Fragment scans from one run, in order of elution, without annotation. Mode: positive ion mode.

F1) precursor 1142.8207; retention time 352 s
Mass | Intensity
184.073 | 0.174
542.496 | 0.026
619.476 | 0.034
666.477 | 0.123
703.573 | 0.663
704.568 | 0.138
725.557 | 0.938
725.612 | 0.024
726.563 | 0.176
726.688 | 0.024
727.572 | 0.065
743.445 | 0.024
744.560 | 0.030
778.530 | 0.101
778.553 | 0.038
779.534 | 0.076
780.552 | 0.170
781.551 | 0.025
782.566 | 0.104
783.576 | 0.038
789.651 | 0.037
802.529 | 0.511
803.548 | 0.065
804.519 | 0.026
804.549 | 0.054
805.541 | 0.023
806.565 | 0.062
828.552 | 0.076
1038.514 | 0.042
1038.542 | 0.037
1073.834 | 0.029
1094.833 | 0.047
1111.826 | 0.027
1112.748 | 0.029
1139.025 | 0.030
1142.820 | 1.000

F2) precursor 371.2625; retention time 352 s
Mass | Intensity
57.074 | 0.024
59.064 | 0.093
86.098 | 0.022
95.095 | 0.031
104.112 | 0.028
111.046 | 0.038
116.968 | 0.435
118.919 | 0.064
129.054 | 0.048
134.978 | 0.022
136.933 | 0.022
148.885 | 0.044
149.134 | 0.019
152.990 | 0.025
159.016 | 0.025
162.946 | 0.235
180.955 | 0.090
184.077 | 0.047
184.853 | 0.039
195.037 | 0.825
206.889 | 0.023
222.022 | 0.040
232.982 | 0.061
240.033 | 0.079
250.996 | 0.032
264.269 | 0.233
268.945 | 0.114
292.995 | 0.038
293.009 | 0.068
311.000 | 0.130
329.007 | 0.314
353.042 | 0.073
354.371 | 0.461
354.392 | 0.038
362.261 | 0.319
371.265 | 1.000

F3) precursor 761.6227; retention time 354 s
Mass | Intensity
184.073 | 0.256
685.568 | 0.010
703.574 | 1.000
761.624 | 0.127

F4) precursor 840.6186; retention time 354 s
Mass | Intensity
184.074 | 0.115
782.568 | 1.000
840.620 | 0.160

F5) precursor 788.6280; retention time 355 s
Mass | Intensity
184.073 | 0.191
508.349 | 0.006
599.502 | 0.017
605.518 | 0.011
647.501 | 0.166
728.518 | 0.012
729.505 | 0.013
770.601 | 0.014
786.042 | 0.005
788.623 | 1.000

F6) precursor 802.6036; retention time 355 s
Mass | Intensity
184.073 | 0.154
619.467 | 0.080
743.457 | 0.083
744.552 | 1.000
780.550 | 0.013
781.565 | 0.019
782.570 | 0.012
802.604 | 0.158

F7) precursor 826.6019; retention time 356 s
Mass | Intensity
125.001 | 0.011
184.073 | 0.252
643.450 | 0.023
712.570 | 0.012
766.542 | 0.015
767.418 | 0.012
767.508 | 0.041
768.549 | 1.000
782.573 | 0.025
804.533 | 0.024
806.551 | 0.031
806.582 | 0.073
808.555 | 0.017
808.590 | 0.032
808.617 | 0.016
823.907 | 0.013
826.592 | 0.671

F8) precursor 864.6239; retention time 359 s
Mass | Intensity
184.073 | 0.112
806.567 | 1.000
864.614 | 0.209

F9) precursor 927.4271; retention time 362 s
Mass | Intensity
59.062 | 0.013
184.072 | 0.118
185.076 | 0.016
341.306 | 0.023
627.532 | 0.091
732.549 | 0.200
733.553 | 1.000
829.550 | 0.015
924.459 | 0.013
927.422 | 0.465

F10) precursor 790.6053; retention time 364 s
Mass | Intensity
184.074 | 0.159
369.352 | 0.097
404.389 | 0.025
649.537 | 0.023
732.552 | 1.000

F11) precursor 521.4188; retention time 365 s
Mass | Intensity
121.030 | 0.088
163.040 | 0.073
181.042 | 0.055
181.050 | 0.399
183.073 | 0.049
195.033 | 0.019
199.060 | 0.071
213.073 | 0.053
415.314 | 0.056
433.328 | 0.365
445.370 | 0.039
465.362 | 1.000
521.424 | 0.167

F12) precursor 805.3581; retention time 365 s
Mass | Intensity
124.999 | 0.224
184.073 | 1.000

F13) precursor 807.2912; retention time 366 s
Mass | Intensity
86.098 | 0.030
125.000 | 0.061
166.062 | 0.010
184.073 | 1.000
185.076 | 0.098
496.337 | 0.017
803.978 | 0.024
804.977 | 0.038

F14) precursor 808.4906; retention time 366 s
Mass | Intensity
86.098 | 0.019
125.000 | 0.048
184.074 | 1.000
185.077 | 0.360
186.078 | 0.128
805.972 | 0.070

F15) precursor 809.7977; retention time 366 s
Mass | Intensity
125.000 | 0.036
184.073 | 1.000
185.076 | 0.429
186.078 | 0.295
187.080 | 0.041
806.565 | 0.028
806.973 | 0.070

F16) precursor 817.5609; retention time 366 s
Mass | Intensity
184.073 | 0.230
185.078 | 0.013
478.334 | 0.011
550.328 | 0.022
623.498 | 0.021
645.484 | 0.164
759.574 | 0.089
769.476 | 0.178
806.568 | 1.000
807.573 | 0.037
808.577 | 0.058
809.580 | 0.042
810.576 | 0.022

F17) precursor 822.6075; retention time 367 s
Mass | Intensity
184.073 | 0.879
764.556 | 1.000

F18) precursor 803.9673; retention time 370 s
Mass | Intensity
125.001 | 0.010
184.073 | 0.562
185.076 | 0.043
758.566 | 0.103
782.567 | 0.943
783.570 | 1.000
784.572 | 0.126

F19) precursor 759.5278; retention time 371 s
Mass | Intensity
86.098 | 0.036
125.000 | 0.083
166.063 | 0.013
184.074 | 1.000
184.850 | 0.013
184.963 | 0.045
185.076 | 0.347
496.340 | 0.025
497.342 | 0.032
503.333 | 0.013
576.504 | 0.021
757.136 | 0.138

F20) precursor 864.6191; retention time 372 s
Mass | Intensity
184.074 | 0.122
599.495 | 0.016
723.480 | 0.011
745.454 | 0.011
782.544 | 0.028
782.565 | 0.011
804.537 | 0.010
806.567 | 1.000
864.609 | 0.210

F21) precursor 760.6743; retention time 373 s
Mass | Intensity
86.097 | 0.028
125.000 | 0.063
184.073 | 1.000
185.076 | 0.549
186.077 | 0.281
497.343 | 0.019
498.345 | 0.017
577.506 | 0.011
758.133 | 0.116

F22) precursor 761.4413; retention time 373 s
Mass | Intensity
86.098 | 0.018
124.999 | 0.038
184.073 | 1.000
185.077 | 0.369
186.078 | 0.234
187.081 | 0.029
759.144 | 0.028

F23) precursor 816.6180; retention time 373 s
Mass | Intensity
184.073 | 0.146
758.568 | 1.000
782.569 | 0.010
816.620 | 0.137

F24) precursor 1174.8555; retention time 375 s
Mass | Intensity
184.074 | 0.136
757.137 | 0.013
758.568 | 1.000
759.571 | 0.431
760.546 | 0.015
760.576 | 0.013
760.606 | 0.014
780.544 | 0.035
781.565 | 0.046
782.565 | 0.221
783.571 | 0.101
808.582 | 0.198
809.585 | 0.121
810.590 | 0.013
830.562 | 0.013
831.564 | 0.022
832.585 | 0.427
833.583 | 0.195

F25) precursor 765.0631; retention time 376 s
Mass | Intensity
313.275 | 0.014
354.277 | 0.012
623.502 | 1.000
624.503 | 0.149

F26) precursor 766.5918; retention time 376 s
Mass | Intensity
184.074 | 0.284
623.499 | 0.067
624.502 | 0.170
625.507 | 1.000
758.566 | 0.705
764.104 | 0.012

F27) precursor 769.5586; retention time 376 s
Mass | Intensity
146.982 | 0.019
184.073 | 0.275
185.077 | 0.016
502.323 | 0.016
575.489 | 0.013
575.508 | 0.022
597.485 | 0.119
721.481 | 0.129
758.566 | 1.000
759.573 | 0.069
760.572 | 0.077
761.575 | 0.075
762.576 | 0.028
763.570 | 0.012

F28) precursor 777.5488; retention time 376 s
Mass | Intensity
184.073 | 0.015
185.077 | 0.006
443.256 | 0.009
478.254 | 0.006
478.325 | 0.120
490.293 | 0.014
502.326 | 0.128
575.511 | 0.076
592.529 | 0.011
636.504 | 0.005
637.415 | 0.029
640.260 | 0.007
649.419 | 0.055
664.262 | 0.022
713.440 | 0.012
721.484 | 0.007
737.440 | 0.018
758.572 | 0.037
759.559 | 0.025
760.587 | 0.019
772.522 | 0.008
777.543 | 1.000

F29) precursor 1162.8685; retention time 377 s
Mass | Intensity
184.073 | 0.095
758.566 | 1.000
759.567 | 0.477
760.578 | 0.029
761.576 | 0.017
780.551 | 0.021
781.548 | 0.031
782.563 | 0.092
783.571 | 0.035
784.578 | 0.096
785.583 | 0.046
786.588 | 0.011
806.554 | 0.011
807.571 | 0.023
808.581 | 0.460
809.585 | 0.263
810.578 | 0.012

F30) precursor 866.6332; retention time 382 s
Mass | Intensity
184.074 | 0.110
808.584 | 1.000
866.634 | 0.202

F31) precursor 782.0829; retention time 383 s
Mass | Intensity
146.981 | 0.033
184.073 | 1.000
185.076 | 0.027
575.504 | 0.026
576.496 | 0.069
579.530 | 0.090
579.551 | 0.052
580.535 | 0.043
597.499 | 0.052
597.517 | 0.017
598.494 | 0.210
599.483 | 0.026
599.513 | 0.052
722.451 | 0.019
722.483 | 0.239
736.436 | 0.039
758.561 | 0.059
758.603 | 0.039
759.583 | 0.034
760.524 | 0.015
760.576 | 0.113
761.571 | 0.094
761.600 | 0.049
762.565 | 0.015
764.539 | 0.089

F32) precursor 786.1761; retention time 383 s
Mass | Intensity
86.098 | 0.018
125.000 | 0.042
184.074 | 1.000
185.077 | 0.170
783.070 | 0.015

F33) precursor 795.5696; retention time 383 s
Mass | Intensity
146.985 | 0.012
184.074 | 0.196
185.075 | 0.011
601.525 | 0.028
612.489 | 0.010
623.501 | 0.112
624.510 | 0.011
626.521 | 0.028
654.539 | 0.017
747.495 | 0.143
782.558 | 0.010
784.581 | 1.000
785.588 | 0.054
785.626 | 0.014
786.577 | 0.012
786.599 | 0.029
787.593 | 0.031
787.764 | 0.011
788.605 | 0.016
791.597 | 0.012
795.573 | 0.325

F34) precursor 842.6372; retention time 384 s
Mass | Intensity
184.073 | 0.115
659.498 | 0.012
783.493 | 0.013
784.583 | 1.000
842.633 | 0.167

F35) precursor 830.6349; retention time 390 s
Mass | Intensity
184.073 | 0.131
625.519 | 0.023
647.501 | 0.256
771.493 | 0.281
772.585 | 1.000
808.582 | 0.011
809.589 | 0.011

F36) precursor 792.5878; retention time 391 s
Mass | Intensity
184.074 | 0.281
607.555 | 0.011
651.536 | 0.020
734.568 | 0.740
792.589 | 1.000

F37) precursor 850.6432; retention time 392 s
Mass | Intensity
184.073 | 0.128
790.493 | 0.050
791.479 | 0.016
792.588 | 1.000
850.639 | 0.207

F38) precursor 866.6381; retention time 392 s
Mass | Intensity
184.073 | 0.107
808.583 | 1.000
866.636 | 0.171

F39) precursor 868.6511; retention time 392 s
Mass | Intensity
184.074 | 0.104
809.588 | 0.016
810.598 | 1.000
868.650 | 0.185

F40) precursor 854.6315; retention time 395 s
Mass | Intensity
184.073 | 0.107
796.584 | 1.000
854.633 | 0.216

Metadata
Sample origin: Mus musculus
Material: Plasma
Health: control
Method: positive ion mode
Genotype: db/m control
Study: Metabolomics Workbench ST000667 - GNPS - Diabetic Microvascular Plasma/Tissue Comparison
Repository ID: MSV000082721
